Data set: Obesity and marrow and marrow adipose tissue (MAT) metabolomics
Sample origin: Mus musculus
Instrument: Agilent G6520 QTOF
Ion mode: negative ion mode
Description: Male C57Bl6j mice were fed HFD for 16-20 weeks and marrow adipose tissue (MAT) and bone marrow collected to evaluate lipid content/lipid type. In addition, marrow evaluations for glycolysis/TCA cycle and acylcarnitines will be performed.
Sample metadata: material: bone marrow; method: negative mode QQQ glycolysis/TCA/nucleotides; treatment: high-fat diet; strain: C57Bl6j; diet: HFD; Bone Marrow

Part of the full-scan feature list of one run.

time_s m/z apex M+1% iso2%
172 339.210 3.5e4 24 -
172 377.238 6.3e3 33 -
172 525.324 5.3e3 - -
173 269.250 1.1e5 19 -
173 559.306 3.5e4 32 10
174 301.219 2.8e4 24 -
174 605.408 1.2e4 42 -
175 279.234 4.5e6 21 -
175 271.230 5.7e4 20 2
175 511.304 3.3e4 28 -
175 557.290 2.4e4 35 -
175 535.306 8.0e3 33 -
175 315.211 6.2e3 - -
176 255.234 8.3e6 20 2
176 267.234 7.7e4 18 -
176 555.275 5.7e4 31 -
177 277.219 2.8e5 20 -
177 509.290 1.7e5 26 -
177 531.275 1.0e5 28 18
177 248.973 3.3e4 - -
177 351.223 1.6e4 24 -
177 372.311 8.9e3 - -
178 347.260 1.0e5 25 -
178 349.275 2.5e4 26 -
178 381.224 2.2e4 - -
178 383.235 1.6e4 26 -
178 385.244 6.9e3 33 34
179 253.219 1.7e6 18 -
179 343.229 2.5e5 23 -
179 345.244 1.0e5 25 -
179 507.275 9.0e4 26 -
179 483.275 3.6e4 27 -
179 379.207 1.9e4 25 -
180 241.218 7.9e4 17 -
180 251.203 7.1e4 19 -
180 249.186 2.4e4 18 -
180 341.213 1.7e4 27 -
181 239.202 1.1e4 17 -
181 363.254 9.0e3 - -
182 319.230 1.1e6 21 -
182 227.203 5.2e5 15 2
182 321.244 2.0e5 20 -
182 355.206 6.9e4 20 -
182 323.259 4.3e4 22 14
182 357.211 3.1e4 - -
182 358.220 7.6e3 - -
183 225.187 1.2e5 16 -
183 317.214 2.7e4 24 -
183 280.049 7.4e3 - -
184 243.199 8.6e3 18 -
184 325.189 7.8e3 - -
185 223.171 2.1e4 18 -
185 213.187 1.4e4 17 -
185 278.056 1.1e4 - -
186 242.080 2.0e4 - -
186 571.271 6.2e3 36 -
186 258.064 6.0e3 - -
187 297.242 4.0e4 19 -
187 337.221 9.9e3 23 -
188 295.229 5.6e5 19 -
188 199.171 8.0e4 14 1
188 331.207 3.4e4 21 -
188 256.060 1.4e4 12 -
189 547.270 9.7e3 32 -
189 371.200 5.3e3 - -
190 293.207 7.3e4 20 -
190 157.037 5.3e3 - -
191 197.155 1.6e4 15 -
193 130.088 2.5e5 7 -
193 359.224 4.4e4 25 -
194 311.223 2.5e4 24 -
194 375.219 7.3e3 29 -
195 361.238 1.2e4 - -
195 185.155 8.4e3 13 -
195 337.228 7.7e3 - -
198 834.530 2.1e4 50 -
200 810.531 5.4e4 50 26
200 171.139 2.5e4 13 -
200 832.514 9.6e3 57 -
201 365.270 6.4e3 26 -
202 808.514 1.3e4 51 -
203 599.322 1.5e5 29 7
204 116.072 6.5e4 7 -
205 786.531 3.4e4 45 -
205 788.544 1.6e4 41 14
205 806.499 1.3e4 55 -
205 585.342 9.8e3 - -
205 169.123 5.9e3 - -
206 782.500 2.3e4 45 -
207 157.124 2.2e4 10 -
208 391.213 1.0e4 - -
209 597.306 2.1e4 31 -
209 760.514 1.1e4 43 17
210 619.291 8.4e4 31 13
210 335.224 4.4e4 22 -
210 337.238 2.3e4 24 -
210 758.499 7.7e3 45 -
210 583.327 6.7e3 31 -
211 221.082 2.7e4 14 -
212 571.291 1.7e4 30 9
213 595.290 9.3e3 33 -
213 379.250 8.9e3 26 -
215 315.198 8.3e3 - -
216 351.219 5.6e4 25 -
216 387.195 3.4e4 23 42
216 333.208 2.4e4 23 -
217 143.108 7.9e3 - -
219 228.082 1.3e4 13 -
220 164.072 1.9e5 10 1
220 125.018 2.6e4 - -
220 353.231 1.5e4 20 -
220 147.046 1.0e4 - -
221 264.059 8.5e3 - -
222 175.044 5.9e3 - -
224 457.173 5.6e3 26 -
225 215.034 8.6e3 - -
227 169.007 8.7e3 - -
228 451.092 1.0e4 - -
229 148.044 3.4e4 9 -
230 587.093 6.9e3 28 -
231 182.013 1.8e4 10 8
231 237.092 1.5e4 14 -
234 203.083 2.9e4 14 -
234 88.041 6.7e3 - -
235 483.119 1.9e5 18 5
235 482.122 4.6e4 - -
235 146.082 1.4e4 - -
239 115.072 8.4e3 - -
240 130.072 8.9e3 - -
240 196.075 7.1e3 - -
241 179.056 8.7e3 - -
241 282.086 6.7e3 - -
242 114.056 7.0e4 - -
243 369.230 1.5e4 22 -
243 329.235 1.1e4 23 -
244 392.185 5.8e3 - -
245 130.085 7.5e3 - -
252 135.032 1.7e5 7 1
253 292.074 1.3e4 15 -
255 190.055 2.0e4 9 7
255 599.336 5.5e3 39 -
257 166.018 7.1e4 6 5
259 248.974 1.7e4 - -
261 469.103 2.9e4 19 -
261 468.107 7.6e3 - -
261 152.003 5.6e3 6 -
267 267.075 1.3e5 12 2
267 303.052 2.3e4 14 36
267 265.148 7.3e3 17 -
267 325.033 5.4e3 - -
270 524.302 1.0e4 32 -
273 381.113 7.7e3 14 -
274 180.067 4.3e4 11 -
274 352.123 5.8e3 - -
276 392.091 9.0e3 17 -
276 286.979 7.0e3 - -
282 499.055 3.1e4 14 21
282 749.085 9.8e3 27 37
282 624.070 5.5e3 26 26
283 249.023 7.7e4 7 9
285 124.008 1.1e6 4 -
285 771.067 1.7e4 22 33
286 521.036 4.6e4 16 21
287 396.021 6.7e3 13 -
288 126.005 5.3e4 4 -
288 793.048 1.8e4 22 32
290 838.401 6.5e3 52 13
291 543.019 5.5e4 15 20
291 118.051 1.9e4 - -
291 815.031 1.7e4 23 34
293 837.012 1.7e4 21 32
294 418.003 5.3e4 11 15
295 565.000 6.0e4 14 21
296 1005.992 7.6e3 27 43
297 271.006 2.8e5 7 10
297 711.998 2.8e4 19 26
297 858.995 1.9e4 22 39
301 622.959 1.5e4 - -
301 624.956 7.9e3 - -
301 916.953 5.8e3 - -
302 769.956 1.0e4 20 57
305 477.959 1.1e4 - -
307 141.017 1.9e4 - -
308 206.011 9.7e3 - -
308 827.914 6.6e3 - -
309 475.962 2.2e4 - -
315 829.911 6.0e3 - -
325 680.917 9.6e3 - -
328 682.915 8.1e3 - -
333 535.918 1.2e4 - -
333 116.973 7.9e3 - -
337 328.965 2.1e4 - -
340 533.921 1.5e4 14 -
341 798.832 7.2e3 - -
342 738.876 6.6e3 - -
344 593.876 1.1e4 - -
344 856.790 5.5e3 - -
345 330.962 9.5e3 - -
345 740.873 7.8e3 - -
347 591.879 9.8e3 14 -
354 651.835 9.6e3 - -
355 183.964 3.8e4 - -
357 388.920 1.4e4 - -
357 649.838 7.4e3 14 -
358 386.923 1.8e4 - -
360 181.967 1.0e5 4 -
360 444.882 1.5e4 - -
361 711.791 6.2e3 - -
362 653.832 5.5e3 - -
364 709.794 8.5e3 14 -
364 767.752 6.6e3 - -
365 502.841 8.8e3 - -
366 446.879 1.6e4 - -
367 448.876 6.8e3 - -
367 506.835 6.6e3 - -
368 564.794 7.1e3 - -
368 769.750 6.2e3 - -
368 827.707 5.3e3 - -
370 504.838 1.2e4 - -
370 560.800 6.1e3 - -
372 620.756 8.1e3 - -
373 562.797 1.0e4 - -
374 825.709 5.2e3 18 -
375 218.105 9.8e3 16 -
375 1059.542 7.1e3 - -
375 241.923 6.0e3 - -
376 166.019 9.4e3 - -
376 239.926 8.4e3 - -
376 1061.541 7.5e3 31 -
376 678.714 7.4e3 - -
377 299.882 8.4e3 - -
378 622.753 7.3e3 - -
378 680.711 7.2e3 - -
378 738.669 6.4e3 - -
378 736.672 5.3e3 - -
379 247.042 6.4e3 - -
379 1063.539 5.3e3 23 -
380 796.629 5.9e3 - -
381 300.041 2.6e4 14 -
381 972.502 1.1e4 - -
381 974.499 8.6e3 18 52
382 357.841 1.8e4 5 52
382 355.844 1.4e4 - -
382 417.797 7.0e3 - -
383 145.062 1.5e4 - -
383 415.800 1.1e4 - -
383 297.885 8.1e3 - -
383 413.803 6.4e3 - -
384 970.504 1.0e4 - -
384 473.759 8.2e3 - -
384 968.508 5.6e3 - -
385 533.714 8.0e3 - -
386 531.717 8.3e3 - -
387 593.670 6.2e3 - -
388 649.631 8.3e3 - -
388 475.756 7.4e3 - -
389 591.673 9.0e3 - -
390 707.590 6.7e3 37 91
391 883.463 1.6e4 18 77
391 589.676 7.4e3 - -
391 651.629 6.5e3 - -
392 647.634 6.9e3 - -
394 881.467 1.3e4 - -
394 879.470 6.4e3 - -
394 1117.296 5.2e3 34 -
395 887.459 7.4e3 - -
411 386.717 7.6e3 - -
412 506.629 7.2e3 - -
414 734.471 7.1e3 - -
416 502.635 1.8e4 - -
416 446.673 1.0e4 - -
416 384.720 7.9e3 - -
416 616.556 6.4e3 - -
417 796.424 1.9e4 - -
417 444.676 1.5e4 - -
417 500.638 1.5e4 - -
417 620.550 1.2e4 - -
417 680.506 8.6e3 30 43
417 766.448 5.4e3 - -
417 825.407 5.3e3 - -
418 678.509 1.3e4 - -
418 324.764 8.0e3 - -
418 972.300 6.8e3 38 -
418 790.432 6.7e3 - -
418 824.407 5.6e3 - -
418 823.410 5.4e3 - -
419 326.761 1.5e4 - -
419 798.421 1.1e4 13 47
419 738.466 7.1e3 - -
419 968.305 6.8e3 60 -
419 795.427 5.8e3 - -
420 92.929 2.4e4 - -
420 560.594 2.1e4 - -
421 270.799 3.3e4 - -
421 266.805 3.2e4 - -
421 676.512 1.1e4 - -
421 1030.258 7.9e3 31 66
421 852.387 7.8e3 65 102
421 910.347 6.0e3 75 107
421 649.530 6.0e3 - -
421 647.533 5.5e3 - -
421 330.755 5.3e3 - -
421 154.881 5.3e3 - -
422 94.926 1.6e4 - -
422 792.430 1.5e4 - -
422 504.632 1.4e4 - -
422 150.887 1.4e4 - -
422 210.843 8.2e3 - -
422 1026.264 6.7e3 - -
423 618.553 1.2e4 38 -
423 328.758 1.2e4 - -
423 564.588 1.0e4 - -
423 736.468 1.0e4 - -
423 970.302 8.9e3 - -
423 208.846 6.3e3 - -
423 765.450 5.5e3 - -
424 268.802 5.2e4 - -
424 794.427 2.2e4 - -
424 562.591 1.8e4 - -
424 152.884 1.4e4 - -
424 442.679 1.3e4 - -
424 622.547 7.1e3 - -
424 648.531 6.2e3 - -
424 677.511 5.7e3 - -
424 883.364 5.4e3 - -
424 1146.180 5.3e3 - -
426 1028.261 8.6e3 - -
426 440.682 5.7e3 - -
427 272.796 1.2e4 - -
431 558.597 1.4e4 - -
433 265.149 5.4e3 - -
435 104.036 1.3e4 - -
439 132.014 5.4e3 - -
444 885.454 5.2e3 - -
451 131.047 2.4e4 - -
459 124.008 5.4e4 - -
460 154.063 2.4e4 - -
462 247.043 5.2e3 - -
470 181.051 9.7e3 12 -
470 469.104 7.9e3 19 -
471 218.105 3.0e4 11 -
471 130.053 7.0e3 - -
472 187.043 5.3e4 8 24
472 186.046 1.5e4 - -
472 146.984 1.2e4 - -
473 335.081 2.3e4 16 -
473 334.085 5.5e3 - -
474 128.036 2.4e4 - -
475 450.097 1.6e4 - -
476 451.093 6.0e4 17 6
476 419.068 6.9e3 - -
487 118.970 6.6e3 - -
487 222.937 5.9e3 - -
489 304.941 7.3e3 - -
492 345.017 9.5e3 11 -
493 368.978 9.4e3 - -
493 386.944 6.0e3 - -
493 344.934 5.3e3 - -
495 116.973 1.9e4 - -
496 387.026 5.3e3 - -
497 492.991 6.1e3 - -
497 516.953 5.6e3 17 -
508 204.971 7.7e3 - -
511 352.947 8.3e3 - -
511 392.939 5.3e3 - -
512 286.975 1.1e4 - -
516 124.008 1.1e4 - -
520 245.045 6.6e3 - -
523 328.986 1.5e4 - -
523 410.989 1.0e4 - -
524 246.982 1.8e4 - -
524 434.950 7.5e3 - -
531 141.018 8.5e4 - -
531 450.981 7.1e3 - -
535 59.014 1.7e4 - -
539 223.021 5.5e3 - -
544 181.011 7.4e3 - -
544 262.931 5.2e3 - -
559 173.105 5.3e3 - -
586 135.030 1.7e4 7 -
587 281.250 5.7e3 - -
589 283.266 1.0e4 - -
594 437.077 5.3e3 23 -
596 305.023 7.6e3 - -
597 245.044 2.0e4 8 -
600 195.052 9.6e3 - -
603 228.933 5.6e3 - -
605 352.864 6.3e3 - -
607 246.899 9.0e3 - -
607 270.944 6.8e3 - -
608 255.234 1.5e4 - -
608 336.061 9.1e3 - -
615 286.893 6.6e3 - -
615 143.000 5.9e3 - -
616 226.997 7.9e3 - -
617 175.026 1.1e5 7 2
618 115.004 8.5e3 - -
619 173.009 1.3e4 - -
620 151.027 1.5e5 7 1
620 325.043 6.0e3 - -
